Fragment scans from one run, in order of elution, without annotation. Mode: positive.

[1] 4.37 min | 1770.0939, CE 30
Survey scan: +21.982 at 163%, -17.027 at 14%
<pre>
71.7833 : 581
81.0700 : 602
91.0545 : 711
95.0855 : 861
148.2287 : 534
185.3140 : 605
304.2025 : 2374
339.2902 : 3486
340.2917 : 788
399.6568 : 564
441.4666 : 531
625.5184 : 10000
626.5210 : 5786
959.6943 : 538
</pre>

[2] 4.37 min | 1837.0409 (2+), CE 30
<pre>
75.9418 : 409
127.1290 : 409
286.9902 : 10000
302.5464 : 442
304.2099 : 2311
329.4965 : 417
419.6954 : 411
469.8651 : 420
591.8205 : 435
911.6824 : 444
929.5077 : 2004
930.5103 : 1605
1837.0148 : 1810
</pre>

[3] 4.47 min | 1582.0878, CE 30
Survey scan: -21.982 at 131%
<pre>
72.4307 : 535
86.0964 : 3225
146.9816 : 4814
148.3327 : 537
164.8044 : 526
194.8181 : 568
304.2235 : 2778
563.4602 : 587
619.4688 : 6836
620.4719 : 4478
743.4583 : 2646
744.4586 : 2788
802.5358 : 10000
803.5375 : 9097
</pre>

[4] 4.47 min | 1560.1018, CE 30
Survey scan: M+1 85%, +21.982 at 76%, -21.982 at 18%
<pre>
86.0965 : 1340
124.9996 : 696
184.0733 : 10000
304.1938 : 403
780.5518 : 2104
</pre>

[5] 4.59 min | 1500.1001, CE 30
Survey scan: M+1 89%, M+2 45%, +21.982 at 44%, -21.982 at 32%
<pre>
86.0963 : 2822
146.9819 : 2333
184.0730 : 422
304.1842 : 481
304.2258 : 1183
542.4005 : 444
542.4901 : 8540
666.4838 : 5698
725.5565 : 10000
</pre>

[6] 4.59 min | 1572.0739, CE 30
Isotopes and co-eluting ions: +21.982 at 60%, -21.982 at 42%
<pre>
72.4639 : 746
73.0623 : 688
74.9657 : 718
86.3361 : 828
89.8753 : 709
120.9659 : 2734
167.3648 : 749
304.2030 : 4460
339.2889 : 7036
459.2487 : 10000
712.4609 : 1069
797.5287 : 4473
1097.0864 : 770
1169.3328 : 823
</pre>

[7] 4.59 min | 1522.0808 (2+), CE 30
<pre>
86.0963 : 1844
100.6716 : 439
104.4107 : 457
146.9819 : 1793
184.0726 : 646
304.1987 : 1155
304.2320 : 490
542.4913 : 10000
666.4817 : 7725
725.5569 : 8623
819.5236 : 1161
1522.0771 : 4404
1780.6864 : 417
</pre>

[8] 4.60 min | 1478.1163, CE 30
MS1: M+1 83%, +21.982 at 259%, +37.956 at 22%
<pre>
86.0965 : 437
184.0735 : 10000
304.2259 : 770
703.5743 : 973
</pre>

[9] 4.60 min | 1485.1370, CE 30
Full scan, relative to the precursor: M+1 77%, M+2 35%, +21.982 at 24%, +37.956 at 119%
<pre>
86.0965 : 905
125.0000 : 538
184.0733 : 10000
782.5650 : 579
</pre>

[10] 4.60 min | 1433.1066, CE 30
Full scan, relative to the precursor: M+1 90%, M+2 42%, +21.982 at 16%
<pre>
86.0964 : 942
124.9999 : 532
184.0733 : 10000
185.0768 : 641
731.5420 : 426
</pre>

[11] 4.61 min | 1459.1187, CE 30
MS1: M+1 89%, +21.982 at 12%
<pre>
86.0965 : 959
124.9999 : 518
184.0734 : 10000
703.5757 : 411
756.5534 : 589
</pre>

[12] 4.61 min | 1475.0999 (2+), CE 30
<pre>
86.0964 : 2744
146.9819 : 984
184.0738 : 2389
304.1949 : 1576
304.2356 : 989
542.4911 : 9419
543.4938 : 2421
666.4805 : 7925
667.4836 : 2654
725.5573 : 10000
726.5591 : 2920
819.4926 : 703
1522.0487 : 626
1523.0558 : 630
</pre>

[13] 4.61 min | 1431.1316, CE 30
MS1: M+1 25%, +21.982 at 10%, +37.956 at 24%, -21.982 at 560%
<pre>
86.0964 : 6201
146.9817 : 4458
184.0737 : 5063
542.4897 : 5454
543.4929 : 9033
544.4969 : 6030
666.4835 : 3860
667.4880 : 6504
668.4926 : 5479
725.5549 : 5049
726.5601 : 10000
727.5627 : 8755
728.5633 : 3564
1431.1179 : 2258
</pre>

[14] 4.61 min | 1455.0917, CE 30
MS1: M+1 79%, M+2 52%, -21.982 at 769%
<pre>
86.0965 : 4580
146.9816 : 4326
184.0733 : 2045
304.1939 : 853
542.4910 : 10000
569.4514 : 1694
666.4827 : 7642
667.4802 : 605
693.4420 : 1068
725.5568 : 9561
726.5573 : 1086
752.5208 : 3821
778.5358 : 589
1455.0878 : 1192
</pre>

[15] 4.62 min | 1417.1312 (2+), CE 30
<pre>
86.0964 : 1212
104.1071 : 522
184.0734 : 10000
198.0889 : 525
304.1948 : 499
542.4886 : 1704
543.4917 : 559
666.4830 : 1632
667.4805 : 579
703.5709 : 672
725.5577 : 1890
726.5596 : 589
</pre>

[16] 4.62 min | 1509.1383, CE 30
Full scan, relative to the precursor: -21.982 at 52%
<pre>
86.0964 : 1002
184.0733 : 10000
304.2193 : 655
703.5665 : 534
806.5704 : 952
</pre>

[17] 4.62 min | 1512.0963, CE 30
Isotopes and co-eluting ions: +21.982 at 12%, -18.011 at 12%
<pre>
86.0964 : 1046
184.0733 : 10000
304.2008 : 574
756.5538 : 1899
1512.1006 : 580
</pre>

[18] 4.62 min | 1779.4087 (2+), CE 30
<pre>
86.0964 : 2749
146.9819 : 1809
198.0898 : 743
542.4903 : 9292
543.4933 : 2959
666.4828 : 8159
667.4868 : 3101
725.5565 : 10000
726.5597 : 3962
727.5618 : 587
1428.1240 : 2411
1429.1227 : 2100
1430.1141 : 695
</pre>

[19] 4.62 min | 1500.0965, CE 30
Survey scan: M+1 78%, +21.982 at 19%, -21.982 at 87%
<pre>
86.0964 : 2837
146.9818 : 756
184.0733 : 3235
304.1884 : 716
304.2290 : 1012
542.4905 : 7607
666.4826 : 5420
712.2499 : 507
725.5555 : 10000
</pre>

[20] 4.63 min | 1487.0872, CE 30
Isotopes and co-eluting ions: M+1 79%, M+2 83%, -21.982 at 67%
<pre>
86.0964 : 999
125.0001 : 572
184.0733 : 10000
185.0767 : 975
757.5572 : 495
1487.0973 : 602
</pre>

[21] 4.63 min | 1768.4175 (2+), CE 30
<pre>
86.0964 : 1284
184.0733 : 10000
542.4909 : 1554
543.4915 : 626
666.4818 : 1896
667.4852 : 636
703.5746 : 1274
704.5760 : 443
725.5566 : 2279
726.5611 : 751
1406.1467 : 694
1407.1469 : 656
1428.1360 : 712
1429.1141 : 681
</pre>

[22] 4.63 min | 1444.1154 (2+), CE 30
<pre>
86.0966 : 2568
146.9817 : 581
184.0733 : 10000
198.0873 : 464
304.2025 : 1443
542.4878 : 1543
543.4922 : 436
666.4827 : 1692
667.4809 : 488
682.4593 : 678
725.5537 : 1616
741.5276 : 1665
1444.1041 : 681
2743.3967 : 406
</pre>

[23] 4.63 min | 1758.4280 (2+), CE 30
<pre>
86.0965 : 710
184.0733 : 10000
185.0780 : 507
703.5728 : 794
1406.1418 : 843
1407.1519 : 830
</pre>

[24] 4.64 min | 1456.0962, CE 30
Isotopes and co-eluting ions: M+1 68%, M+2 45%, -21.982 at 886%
<pre>
86.0964 : 5464
146.9820 : 4888
184.0733 : 1890
304.1923 : 940
542.4898 : 8115
543.4936 : 5708
569.4545 : 796
666.4825 : 6895
667.4836 : 4634
725.5566 : 10000
726.5602 : 7773
752.5179 : 3459
753.5205 : 2529
1456.0775 : 2206
</pre>

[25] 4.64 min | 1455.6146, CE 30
<pre>
86.0965 : 4934
146.9815 : 3977
184.0734 : 3035
198.0894 : 911
304.2104 : 1310
542.4908 : 8926
543.4924 : 3325
569.4514 : 1876
666.4825 : 6904
667.4871 : 3059
725.5566 : 10000
726.5604 : 4058
752.5182 : 2832
778.5244 : 1091
</pre>

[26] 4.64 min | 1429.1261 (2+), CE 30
<pre>
86.0964 : 3267
146.9816 : 2729
198.0890 : 660
542.4902 : 10000
543.4937 : 6553
666.4827 : 7778
667.4860 : 5654
725.5564 : 8687
726.5596 : 7622
1429.1244 : 2896
</pre>

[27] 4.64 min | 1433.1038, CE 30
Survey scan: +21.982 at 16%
<pre>
86.0965 : 907
124.9999 : 486
184.0733 : 10000
703.5750 : 468
730.5379 : 676
</pre>

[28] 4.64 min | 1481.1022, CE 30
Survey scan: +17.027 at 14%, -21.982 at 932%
<pre>
71.0727 : 437
86.0965 : 4595
146.9817 : 5796
184.0732 : 1428
198.0886 : 960
304.1990 : 1119
542.4907 : 9565
595.4703 : 3682
666.4829 : 7158
719.4622 : 2144
725.5570 : 10000
778.5336 : 5688
1481.0907 : 1461
</pre>

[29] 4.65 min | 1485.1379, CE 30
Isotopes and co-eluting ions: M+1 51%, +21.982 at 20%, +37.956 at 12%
<pre>
86.0964 : 1158
124.9996 : 483
184.0733 : 10000
782.5684 : 655
</pre>

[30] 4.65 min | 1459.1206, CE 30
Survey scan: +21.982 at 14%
<pre>
86.0964 : 911
124.9998 : 488
184.0733 : 10000
703.5746 : 459
756.5527 : 688
</pre>

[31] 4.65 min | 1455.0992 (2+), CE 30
<pre>
86.0965 : 3262
146.9818 : 2561
184.0733 : 4062
304.1997 : 722
542.4901 : 7739
543.4944 : 460
569.4523 : 1469
666.4840 : 6768
667.4849 : 856
725.5566 : 10000
726.5587 : 1678
752.5209 : 2651
1455.0950 : 2708
1481.0763 : 875
</pre>

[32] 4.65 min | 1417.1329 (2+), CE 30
<pre>
86.0964 : 2124
104.1068 : 900
184.0733 : 10000
198.0881 : 1039
304.1964 : 836
542.4880 : 1214
666.4783 : 1043
703.5718 : 703
725.5571 : 1744
726.5508 : 723
1066.3429 : 413
</pre>

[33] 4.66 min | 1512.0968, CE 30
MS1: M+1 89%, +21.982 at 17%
<pre>
86.0964 : 1307
124.9996 : 629
184.0733 : 10000
304.2092 : 416
756.5518 : 1284
</pre>

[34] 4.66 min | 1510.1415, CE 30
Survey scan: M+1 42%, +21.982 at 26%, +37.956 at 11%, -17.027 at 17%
<pre>
86.0966 : 1128
124.9997 : 574
184.0733 : 10000
185.0768 : 516
304.1987 : 404
806.5618 : 481
807.5674 : 526
</pre>

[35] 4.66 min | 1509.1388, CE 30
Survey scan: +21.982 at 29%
<pre>
86.0965 : 1332
125.0001 : 560
184.0734 : 10000
542.4896 : 411
703.5718 : 492
726.5582 : 409
806.5715 : 723
</pre>

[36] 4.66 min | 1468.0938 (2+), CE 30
<pre>
86.0963 : 802
184.0733 : 10000
185.0768 : 740
304.2156 : 667
542.4897 : 558
666.4817 : 612
703.5723 : 671
704.5770 : 548
725.5529 : 764
1468.1108 : 531
</pre>

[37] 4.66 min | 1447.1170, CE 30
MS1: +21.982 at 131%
<pre>
86.0965 : 602
184.0733 : 10000
304.2235 : 1528
713.1208 : 486
</pre>

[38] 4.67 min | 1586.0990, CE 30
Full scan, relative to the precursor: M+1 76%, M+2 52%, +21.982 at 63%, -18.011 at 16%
<pre>
86.0965 : 2822
93.9449 : 735
102.2561 : 759
111.7536 : 667
146.9820 : 3411
184.0727 : 916
304.2272 : 3152
527.3998 : 795
542.4904 : 10000
666.4820 : 8379
725.5600 : 10000
871.8649 : 753
</pre>

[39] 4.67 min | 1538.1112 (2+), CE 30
<pre>
86.0966 : 882
184.0734 : 10000
304.2223 : 534
666.4796 : 594
725.5529 : 671
756.5507 : 898
782.5662 : 673
1538.1265 : 1237
</pre>

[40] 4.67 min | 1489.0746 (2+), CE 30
<pre>
86.0965 : 2314
146.9819 : 616
184.0735 : 10000
192.0090 : 414
282.4150 : 404
304.1919 : 765
542.4896 : 4307
666.4830 : 5073
725.5579 : 7085
726.5474 : 614
727.4568 : 461
1489.0902 : 2488
1545.5188 : 406
2912.6394 : 460
</pre>

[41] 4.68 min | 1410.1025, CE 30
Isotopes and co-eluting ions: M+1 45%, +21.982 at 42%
<pre>
86.0964 : 767
124.9999 : 520
184.0733 : 10000
185.0766 : 799
707.5389 : 400
1410.1025 : 450
</pre>

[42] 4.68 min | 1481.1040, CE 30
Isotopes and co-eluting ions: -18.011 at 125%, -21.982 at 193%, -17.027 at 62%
<pre>
86.0962 : 4382
86.1132 : 654
146.9820 : 3840
184.0736 : 2262
304.1988 : 3232
304.2364 : 1002
542.4915 : 7871
554.9747 : 803
595.4669 : 2710
666.4808 : 6245
712.0595 : 923
719.4554 : 2375
725.5526 : 10000
778.5309 : 5142
</pre>

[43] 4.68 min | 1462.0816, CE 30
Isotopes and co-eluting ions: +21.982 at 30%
<pre>
86.0963 : 804
124.9999 : 481
184.0733 : 10000
706.5357 : 1102
756.5524 : 1216
1462.0908 : 724
</pre>

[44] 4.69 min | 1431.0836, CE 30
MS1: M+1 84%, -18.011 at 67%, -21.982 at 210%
<pre>
86.0963 : 3594
146.9819 : 5889
304.1938 : 2183
304.2339 : 1204
542.4893 : 9165
666.4831 : 6792
669.4468 : 900
710.8155 : 906
725.5544 : 10000
727.5660 : 786
728.5222 : 5566
1064.2745 : 597
1185.3431 : 634
1431.0990 : 798
</pre>

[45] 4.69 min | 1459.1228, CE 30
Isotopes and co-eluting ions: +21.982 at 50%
<pre>
86.0964 : 1160
124.9999 : 415
184.0733 : 10000
304.1967 : 530
703.5729 : 491
756.5524 : 603
</pre>

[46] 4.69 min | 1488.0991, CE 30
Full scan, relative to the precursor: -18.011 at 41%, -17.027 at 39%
<pre>
86.0964 : 1036
124.9999 : 714
184.0733 : 10000
706.5358 : 818
782.5679 : 887
1488.1149 : 565
</pre>

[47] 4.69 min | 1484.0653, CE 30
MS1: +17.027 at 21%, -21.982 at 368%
<pre>
86.0965 : 5820
146.9816 : 10000
184.0738 : 3147
304.1947 : 2781
304.2343 : 1438
523.4680 : 1241
545.4545 : 3340
595.4713 : 7163
669.4486 : 3413
719.4601 : 3303
728.5197 : 9800
778.5405 : 7495
1314.2241 : 938
1484.0750 : 1663
</pre>

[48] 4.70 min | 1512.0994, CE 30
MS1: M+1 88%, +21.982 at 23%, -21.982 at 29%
<pre>
86.0964 : 1250
124.9999 : 529
184.0733 : 10000
706.5381 : 906
756.5502 : 679
806.5660 : 1093
1512.0966 : 695
</pre>

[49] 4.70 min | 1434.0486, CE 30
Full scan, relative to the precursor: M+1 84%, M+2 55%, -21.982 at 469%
<pre>
86.0965 : 2245
146.9818 : 6226
184.0728 : 1409
304.1949 : 933
523.4684 : 1891
545.4556 : 2903
669.4482 : 2703
728.5196 : 10000
1434.0321 : 1399
</pre>

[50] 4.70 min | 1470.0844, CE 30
<pre>
86.0964 : 805
124.9996 : 482
184.0733 : 10000
304.2121 : 584
706.5370 : 1100
764.5539 : 462
</pre>

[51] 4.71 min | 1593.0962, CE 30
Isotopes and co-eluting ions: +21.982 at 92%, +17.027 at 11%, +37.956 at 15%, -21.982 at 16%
<pre>
86.0967 : 651
184.0735 : 10000
304.2064 : 2196
431.4895 : 464
706.5349 : 1827
713.4155 : 550
</pre>

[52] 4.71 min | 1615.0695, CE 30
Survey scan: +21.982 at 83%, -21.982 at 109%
<pre>
86.0963 : 1699
105.6991 : 471
126.3076 : 544
146.9818 : 4871
184.0728 : 4277
294.1986 : 494
304.1964 : 2032
304.2323 : 518
523.4729 : 801
545.4525 : 2656
669.4426 : 2411
710.8975 : 765
728.5218 : 10000
1076.8457 : 468
</pre>

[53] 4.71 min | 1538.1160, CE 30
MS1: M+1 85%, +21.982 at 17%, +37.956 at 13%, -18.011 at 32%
<pre>
86.0967 : 1279
184.0733 : 10000
304.2076 : 841
756.5477 : 950
782.5621 : 840
</pre>

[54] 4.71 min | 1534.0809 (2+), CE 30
<pre>
86.0965 : 2524
89.3923 : 1941
146.9817 : 8560
184.0732 : 6558
304.2198 : 10000
645.4828 : 2119
669.4518 : 2130
713.9307 : 1862
728.5182 : 7212
828.5516 : 2096
925.5757 : 2014
1434.5214 : 2172
1534.0891 : 2169
1896.4668 : 1858
</pre>

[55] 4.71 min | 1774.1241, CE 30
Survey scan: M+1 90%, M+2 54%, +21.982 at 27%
<pre>
79.0543 : 967
81.0699 : 1161
83.0856 : 734
93.0699 : 1151
95.0857 : 1261
107.0855 : 898
109.1019 : 590
121.1012 : 1215
135.1165 : 786
304.2112 : 978
339.2889 : 4282
627.5341 : 10000
</pre>

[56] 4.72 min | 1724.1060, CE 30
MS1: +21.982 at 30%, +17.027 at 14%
<pre>
71.0854 : 608
81.0698 : 1915
83.0854 : 1367
93.0697 : 1793
95.0853 : 1740
109.1011 : 717
121.1009 : 737
123.1167 : 676
304.1987 : 1798
339.2898 : 3518
577.5190 : 10000
627.5351 : 8799
651.5305 : 2771
652.5361 : 1888
</pre>

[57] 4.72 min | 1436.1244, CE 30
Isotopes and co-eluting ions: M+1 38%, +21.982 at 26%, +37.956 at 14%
<pre>
86.0963 : 1155
124.9999 : 643
184.0733 : 10000
185.0762 : 474
706.5428 : 545
</pre>

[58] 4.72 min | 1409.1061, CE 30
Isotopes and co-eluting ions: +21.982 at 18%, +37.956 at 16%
<pre>
86.0965 : 995
184.0733 : 10000
304.2080 : 787
703.5729 : 675
706.5323 : 882
1409.0911 : 683
</pre>

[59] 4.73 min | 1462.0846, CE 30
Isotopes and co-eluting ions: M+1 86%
<pre>
86.0964 : 844
124.9999 : 470
184.0733 : 10000
706.5360 : 996
756.5538 : 1115
1462.0964 : 650
</pre>

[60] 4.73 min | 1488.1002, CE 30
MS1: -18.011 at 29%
<pre>
86.0966 : 845
184.0733 : 10000
304.2252 : 580
706.5411 : 1133
782.5693 : 1349
</pre>

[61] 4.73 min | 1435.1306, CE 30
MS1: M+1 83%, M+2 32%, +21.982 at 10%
<pre>
86.0963 : 1443
184.0733 : 10000
304.2258 : 543
706.5323 : 646
729.5813 : 475
</pre>

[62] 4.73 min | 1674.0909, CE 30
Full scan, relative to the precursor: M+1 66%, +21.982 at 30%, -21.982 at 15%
<pre>
71.0855 : 1343
81.0699 : 1486
83.0854 : 1017
85.1014 : 793
91.0544 : 1512
95.0857 : 2195
97.1009 : 908
109.1012 : 975
119.0860 : 463
304.1923 : 651
304.2323 : 511
577.5183 : 10000
651.5350 : 6274
652.5380 : 7056
</pre>

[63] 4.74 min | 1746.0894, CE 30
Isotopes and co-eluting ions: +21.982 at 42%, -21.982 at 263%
<pre>
120.9662 : 457
207.9986 : 1180
283.0189 : 10000
304.2202 : 1133
649.5140 : 1613
859.5322 : 3538
909.5479 : 3545
</pre>

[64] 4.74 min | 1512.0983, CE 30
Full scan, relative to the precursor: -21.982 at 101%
<pre>
86.0961 : 730
184.0734 : 10000
304.2249 : 1162
</pre>

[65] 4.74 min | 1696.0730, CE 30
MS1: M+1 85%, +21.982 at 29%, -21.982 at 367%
<pre>
95.0854 : 467
120.9660 : 829
184.0737 : 1030
207.9979 : 2981
283.0189 : 10000
304.1874 : 535
304.2277 : 724
577.5208 : 1833
858.5170 : 422
859.5284 : 5527
</pre>

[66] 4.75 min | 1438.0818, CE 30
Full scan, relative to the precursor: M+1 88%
<pre>
86.0966 : 855
184.0733 : 10000
304.1931 : 479
706.5346 : 895
732.5490 : 1082
1438.0740 : 779
</pre>

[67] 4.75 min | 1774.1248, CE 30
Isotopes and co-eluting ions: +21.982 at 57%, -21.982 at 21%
<pre>
79.0543 : 858
81.0700 : 620
83.0857 : 632
93.0700 : 756
95.0855 : 872
107.0858 : 710
121.1013 : 600
135.1167 : 696
283.0194 : 1853
304.1951 : 893
339.2901 : 4419
341.3060 : 463
627.5332 : 10000
1771.8751 : 451
</pre>

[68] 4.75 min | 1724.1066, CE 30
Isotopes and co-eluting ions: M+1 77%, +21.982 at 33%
<pre>
71.0854 : 909
79.0541 : 875
81.0699 : 1788
85.1011 : 924
91.0543 : 1051
93.0700 : 974
95.0855 : 1938
109.1010 : 1191
339.2900 : 1946
341.3053 : 978
577.5184 : 7515
627.5336 : 6055
651.5341 : 10000
652.5373 : 9443
</pre>

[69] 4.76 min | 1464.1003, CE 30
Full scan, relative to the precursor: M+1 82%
<pre>
86.0964 : 757
184.0733 : 10000
732.5530 : 1520
1464.1056 : 591
</pre>

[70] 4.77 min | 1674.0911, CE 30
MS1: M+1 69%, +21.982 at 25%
<pre>
71.0857 : 659
81.0697 : 897
91.0544 : 576
95.0854 : 736
121.1012 : 587
123.1174 : 731
304.1897 : 898
304.2321 : 1340
341.3064 : 668
577.5195 : 7563
651.5336 : 10000
652.5378 : 9678
653.5389 : 673
712.9077 : 567
</pre>

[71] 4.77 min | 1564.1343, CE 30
<pre>
86.0962 : 1018
125.0002 : 731
184.0733 : 10000
304.2094 : 1149
732.5506 : 675
832.5839 : 741
</pre>

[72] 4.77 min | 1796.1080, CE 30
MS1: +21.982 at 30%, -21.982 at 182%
<pre>
203.0529 : 407
283.0188 : 10000
284.0222 : 680
649.5154 : 1207
650.5173 : 1060
909.5456 : 3845
910.5513 : 4026
</pre>

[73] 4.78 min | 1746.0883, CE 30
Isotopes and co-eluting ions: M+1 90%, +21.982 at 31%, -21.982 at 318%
<pre>
184.0737 : 1388
203.0524 : 419
207.9988 : 2603
283.0189 : 10000
304.1963 : 1089
341.3047 : 478
649.5107 : 1388
673.5162 : 483
858.5198 : 506
859.5269 : 2012
909.5444 : 3401
</pre>

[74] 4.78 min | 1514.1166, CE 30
<pre>
86.0962 : 861
184.0732 : 10000
304.2256 : 413
732.5565 : 854
782.5714 : 775
</pre>

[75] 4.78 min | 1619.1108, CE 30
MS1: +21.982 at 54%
<pre>
86.0963 : 943
124.9996 : 455
184.0733 : 10000
304.2047 : 1376
732.5509 : 1895
</pre>

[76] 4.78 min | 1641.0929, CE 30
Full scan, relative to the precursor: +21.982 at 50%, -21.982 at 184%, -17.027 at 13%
<pre>
86.0963 : 1664
109.6669 : 945
112.3076 : 934
146.9821 : 8926
148.9684 : 1035
167.9539 : 988
184.0724 : 1351
304.2013 : 4077
571.4688 : 3850
695.4511 : 1926
696.4644 : 1483
710.9055 : 1198
754.5364 : 10000
755.5374 : 9004
</pre>

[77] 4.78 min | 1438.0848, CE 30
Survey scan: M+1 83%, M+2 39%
<pre>
86.0963 : 783
184.0733 : 10000
304.1992 : 905
706.5334 : 933
732.5541 : 1192
</pre>

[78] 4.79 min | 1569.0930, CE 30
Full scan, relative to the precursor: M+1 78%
<pre>
79.1907 : 701
85.7698 : 687
109.7061 : 748
124.3120 : 728
125.9457 : 707
156.9982 : 676
184.0733 : 10000
304.2245 : 3149
471.9419 : 726
586.7159 : 735
616.1690 : 710
713.9216 : 1351
732.5597 : 1259
840.4703 : 821
</pre>

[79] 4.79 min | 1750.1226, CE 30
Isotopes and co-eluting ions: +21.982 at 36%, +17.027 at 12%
<pre>
81.0700 : 2037
83.0854 : 1473
91.0542 : 1270
93.0700 : 1068
95.0855 : 3186
97.1011 : 1343
109.1011 : 1451
135.1166 : 1187
304.2176 : 1169
341.3054 : 3169
603.5343 : 10000
604.5371 : 6987
627.5338 : 7368
628.5378 : 5791
</pre>

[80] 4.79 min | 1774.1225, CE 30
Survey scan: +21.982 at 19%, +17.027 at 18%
<pre>
71.0856 : 1098
79.0542 : 988
81.0699 : 1489
85.1012 : 1025
91.0542 : 1499
95.0855 : 1979
105.0699 : 959
109.1011 : 881
119.0855 : 1149
203.1794 : 896
341.3047 : 5444
342.3081 : 1595
627.5341 : 10000
628.5374 : 7314
</pre>

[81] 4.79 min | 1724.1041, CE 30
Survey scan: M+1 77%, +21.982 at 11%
<pre>
79.0541 : 1282
81.0699 : 1896
83.0854 : 995
85.1011 : 914
91.0542 : 1600
93.0699 : 955
95.0854 : 2455
109.1012 : 935
304.2188 : 1373
341.3051 : 2245
577.5182 : 6279
627.5326 : 4705
651.5346 : 10000
652.5367 : 9019
</pre>

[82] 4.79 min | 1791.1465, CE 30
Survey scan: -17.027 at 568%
<pre>
71.0855 : 1148
79.0543 : 857
81.0700 : 1180
85.1011 : 902
91.0543 : 1569
95.0856 : 1823
105.0698 : 1039
119.0857 : 1188
133.1007 : 828
203.1793 : 970
341.3049 : 5532
342.3080 : 1449
627.5341 : 10000
628.5383 : 7441
</pre>

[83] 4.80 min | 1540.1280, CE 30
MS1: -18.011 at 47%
<pre>
86.0963 : 1097
125.0001 : 731
184.0733 : 10000
304.2092 : 1091
732.5488 : 1311
808.5849 : 1514
1540.1130 : 936
</pre>

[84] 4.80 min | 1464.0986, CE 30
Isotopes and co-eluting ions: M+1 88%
<pre>
86.0964 : 826
124.9999 : 435
184.0733 : 10000
732.5533 : 2246
1464.0970 : 781
</pre>

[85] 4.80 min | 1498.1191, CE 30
<pre>
86.0963 : 1320
184.0735 : 10000
304.1896 : 521
304.2294 : 575
766.5703 : 1371
</pre>

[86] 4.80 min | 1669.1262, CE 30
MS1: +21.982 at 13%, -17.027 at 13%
<pre>
86.0965 : 849
125.0002 : 403
184.0733 : 10000
185.0767 : 598
782.5688 : 1047
783.5713 : 1416
</pre>

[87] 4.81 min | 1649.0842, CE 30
<pre>
92.6184 : 573
124.7703 : 620
240.4770 : 714
304.2028 : 3411
340.4301 : 706
577.5187 : 10000
578.5246 : 5996
710.9609 : 668
</pre>

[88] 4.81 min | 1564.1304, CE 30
<pre>
86.0964 : 1052
124.9998 : 550
184.0732 : 10000
782.5687 : 1693
1564.1299 : 430
</pre>

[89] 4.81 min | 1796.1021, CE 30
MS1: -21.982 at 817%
<pre>
203.0528 : 537
283.0189 : 10000
284.0211 : 624
341.3051 : 507
627.5339 : 471
649.5169 : 1327
650.5181 : 1130
909.5453 : 2842
910.5482 : 2869
</pre>

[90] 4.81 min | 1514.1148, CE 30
<pre>
86.0964 : 1138
124.9997 : 602
184.0732 : 10000
732.5533 : 720
782.5684 : 780
1514.1136 : 424
</pre>

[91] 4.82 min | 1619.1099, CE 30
<pre>
86.0964 : 878
184.0733 : 10000
304.1973 : 462
732.5544 : 2307
</pre>

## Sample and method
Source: Homo sapiens
MS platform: Thermo Q Exactive HF hybrid Orbitrap
Sample: time: 6 days; material: iPSC-derived cardiomyocytes; method: reversed phase C18, positive mode; mass range: highmz; treatment: fatty acid supplementation; genotype: HADHA mutant
Project: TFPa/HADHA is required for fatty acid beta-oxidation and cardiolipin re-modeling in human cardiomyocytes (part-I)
